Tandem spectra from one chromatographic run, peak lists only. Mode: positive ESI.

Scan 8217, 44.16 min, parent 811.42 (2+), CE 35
Intense: 680.44, 736.62
Moderate: 666.16, 679.71, 722.59, 737.46, 788.53, 1164.60, 1165.47
Faint: 727.67, 793.10, 1065.41, 1221.49, 1222.55

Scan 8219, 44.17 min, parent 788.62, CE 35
Intense: 504.23, 506.23, 524.33, 603.30
Moderate: 283.50, 433.33, 445.53, 605.58
Faint: 366.42, 397.23, 486.47, 647.43, 746.58, 766.42

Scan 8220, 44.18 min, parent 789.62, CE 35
Intense: 504.36, 505.54, 506.59, 524.26, 525.19
Moderate: 492.37, 507.45, 522.23, 523.31, 531.42, 603.81, 605.86, 692.17
Faint: 604.48

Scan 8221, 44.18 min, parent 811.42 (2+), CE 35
Intense: 680.04, 736.57
Moderate: 666.05, 680.93, 722.67, 737.30, 788.10, 793.53, 1164.42, 1165.51, 1221.45, 1222.44
Faint: 1065.40, 1066.48

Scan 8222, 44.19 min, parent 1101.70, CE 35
Intense: 647.23, 665.33
Moderate: 485.32, 486.22, 607.25, 1043.47, 1083.59
Faint: 339.24, 391.25, 504.22, 664.70, 891.25, 892.12, 988.44

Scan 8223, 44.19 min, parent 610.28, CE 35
Intense: 397.20, 448.16
Moderate: 195.05, 365.22, 368.07, 398.28, 436.16, 449.13, 577.27
Faint: 236.20, 366.22, 434.25, 578.27, 592.19

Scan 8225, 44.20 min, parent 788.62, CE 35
Intense: 504.39, 506.37, 524.32, 646.47
Moderate: 313.27, 445.20, 601.87, 603.26, 647.46, 751.86, 771.84
Faint: 269.63, 604.96

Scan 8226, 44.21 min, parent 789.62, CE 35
Intense: 506.50, 524.38, 604.66, 772.94
Moderate: 504.46, 505.32, 507.14, 507.82, 523.00
Faint: 422.47, 525.13, 527.59, 606.51, 676.92

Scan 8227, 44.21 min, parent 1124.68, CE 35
Intense: 1065.62, 1066.59
Moderate: 1106.59
Faint: 863.47, 864.49, 994.52, 995.55, 1037.51, 1038.55, 1067.56, 1096.56, 1105.63

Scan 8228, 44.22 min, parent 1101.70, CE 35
Intense: 665.34
Moderate: 485.31, 607.33, 647.29, 1043.40, 1083.59
Faint: 339.21, 486.30, 504.32, 514.16, 632.35, 664.73, 834.28, 892.33

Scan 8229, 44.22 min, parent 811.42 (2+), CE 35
Intense: 680.03, 736.61
Moderate: 665.74, 666.49, 680.97, 723.07, 737.51, 788.13, 1164.50, 1165.47
Faint: 793.17, 1065.40, 1066.46, 1222.54

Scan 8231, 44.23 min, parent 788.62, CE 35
Intense: 504.27, 506.53, 524.35, 603.46, 605.44
Moderate: 602.70, 646.36, 676.51, 704.65, 771.21
Faint: 447.59, 601.86, 615.20, 729.21

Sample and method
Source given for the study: Spinacia oleracea
Acquired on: LTQ-FT (Thermo Fisher Scientific)
Sample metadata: tissue: leaf; treatment: normal film; organism: Spinacia oleracea
Accession: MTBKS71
